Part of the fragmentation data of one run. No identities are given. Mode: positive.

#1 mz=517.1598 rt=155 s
| m/z | rel. int. |
|---|---|
| 301.059 | 100 |
| 319.070 | 34 |
| 302.062 | 15 |
| 320.073 | 5 |
| 273.064 | 3 |

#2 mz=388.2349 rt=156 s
| m/z | rel. int. |
|---|---|
| 103.076 | 100 |
| 147.101 | 49 |
| 155.070 | 48 |
| 135.047 | 27 |
| 173.081 | 18 |
| 147.047 | 16 |
| 109.032 | 9 |
| 111.044 | 9 |
| 217.107 | 9 |
| 140.068 | 8 |
| 179.073 | 7 |
| 104.079 | 7 |
| 235.099 | 6 |
| 95.016 | 6 |
| 191.073 | 5 |
| 303.094 | 4 |
| 148.105 | 4 |
| 353.199 | 4 |
| 83.050 | 4 |
| 121.032 | 3 |
| 156.073 | 3 |
| 261.132 | 3 |
| 345.153 | 3 |

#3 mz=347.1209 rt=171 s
| m/z | rel. int. |
|---|---|
| 347.121 | 100 |
| 175.045 | 1 |
| 232.069 | 1 |
| 89.060 | 1 |
| 136.064 | 1 |

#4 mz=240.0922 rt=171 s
| m/z | rel. int. |
|---|---|
| 240.092 | 100 |
| 168.057 | 79 |
| 186.068 | 27 |
| 184.052 | 6 |
| 89.060 | 2 |

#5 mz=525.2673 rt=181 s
| m/z | rel. int. |
|---|---|
| 525.268 | 100 |
| 155.072 | 3 |
| 217.110 | 2 |
| 173.083 | 1 |
| 86.098 | 1 |
| 89.061 | 1 |
| 468.962 | 1 |
| 268.990 | 1 |
| 293.756 | 1 |
| 325.127 | 1 |

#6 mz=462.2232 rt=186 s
| m/z | rel. int. |
|---|---|
| 123.092 | 100 |
| 149.071 | 26 |
| 271.155 | 13 |
| 314.161 | 8 |
| 124.095 | 7 |
| 297.140 | 6 |
| 166.100 | 5 |
| 192.076 | 4 |
| 108.068 | 4 |
| 155.070 | 3 |
| 106.065 | 3 |

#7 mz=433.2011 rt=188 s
| m/z | rel. int. |
|---|---|
| 155.070 | 100 |
| 173.081 | 21 |
| 217.107 | 16 |
| 111.044 | 14 |
| 156.074 | 10 |
| 389.180 | 8 |
| 83.050 | 7 |
| 129.055 | 5 |
| 127.075 | 4 |

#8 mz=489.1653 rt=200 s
| m/z | rel. int. |
|---|---|
| 251.080 | 100 |
| 489.164 | 77 |
| 273.064 | 39 |
| 361.116 | 35 |
| 163.028 | 29 |
| 252.083 | 11 |
| 291.075 | 10 |
| 255.053 | 8 |
| 181.038 | 7 |
| 362.120 | 6 |
| 145.017 | 6 |
| 207.054 | 5 |
| 274.067 | 5 |
| 317.090 | 5 |

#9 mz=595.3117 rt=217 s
| m/z | rel. int. |
|---|---|
| 595.309 | 100 |
| 149.073 | 4 |
| 123.093 | 4 |
| 167.118 | 3 |
| 155.072 | 2 |
| 149.061 | 1 |
| 193.099 | 1 |
| 111.046 | 1 |
| 150.076 | 1 |
| 217.109 | 1 |
| 297.137 | 1 |
| 546.940 | 1 |

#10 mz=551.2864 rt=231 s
| m/z | rel. int. |
|---|---|
| 551.282 | 100 |
| 273.096 | 13 |
| 111.044 | 5 |
| 155.070 | 4 |
| 201.075 | 3 |
| 274.100 | 2 |
| 217.107 | 2 |
| 247.081 | 2 |
| 173.081 | 2 |
| 261.133 | 1 |
| 129.055 | 1 |
| 183.065 | 1 |
| 83.050 | 1 |
| 495.278 | 1 |
| 123.093 | 1 |
| 273.069 | 1 |
| 103.077 | 1 |
| 202.083 | 1 |

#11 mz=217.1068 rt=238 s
| m/z | rel. int. |
|---|---|
| 155.070 | 100 |
| 173.081 | 85 |
| 217.107 | 69 |
| 111.044 | 61 |
| 129.055 | 21 |
| 83.050 | 16 |
| 101.060 | 14 |
| 156.074 | 11 |
| 89.060 | 10 |
| 175.050 | 10 |
| 174.084 | 9 |
| 199.096 | 9 |
| 147.055 | 7 |
| 127.075 | 5 |
| 112.048 | 5 |

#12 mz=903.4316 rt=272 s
| m/z | rel. int. |
|---|---|
| 155.070 | 100 |
| 217.107 | 36 |
| 259.107 | 33 |
| 173.081 | 29 |
| 193.097 | 21 |
| 433.206 | 18 |
| 111.044 | 18 |
| 149.071 | 18 |
| 365.170 | 15 |
| 261.133 | 10 |
| 156.074 | 9 |
| 213.102 | 8 |
| 649.306 | 8 |
| 231.112 | 7 |
| 83.050 | 6 |
| 129.055 | 6 |
| 303.133 | 6 |
| 175.050 | 6 |
| 260.110 | 5 |
| 389.180 | 5 |
| 175.087 | 5 |
| 434.210 | 4 |
| 218.110 | 4 |
| 215.118 | 4 |
| 127.075 | 4 |
| 199.096 | 4 |
| 241.097 | 4 |
| 581.271 | 3 |
| 366.174 | 3 |

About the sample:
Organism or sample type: Homo sapiens
MS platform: Q Exactive
Study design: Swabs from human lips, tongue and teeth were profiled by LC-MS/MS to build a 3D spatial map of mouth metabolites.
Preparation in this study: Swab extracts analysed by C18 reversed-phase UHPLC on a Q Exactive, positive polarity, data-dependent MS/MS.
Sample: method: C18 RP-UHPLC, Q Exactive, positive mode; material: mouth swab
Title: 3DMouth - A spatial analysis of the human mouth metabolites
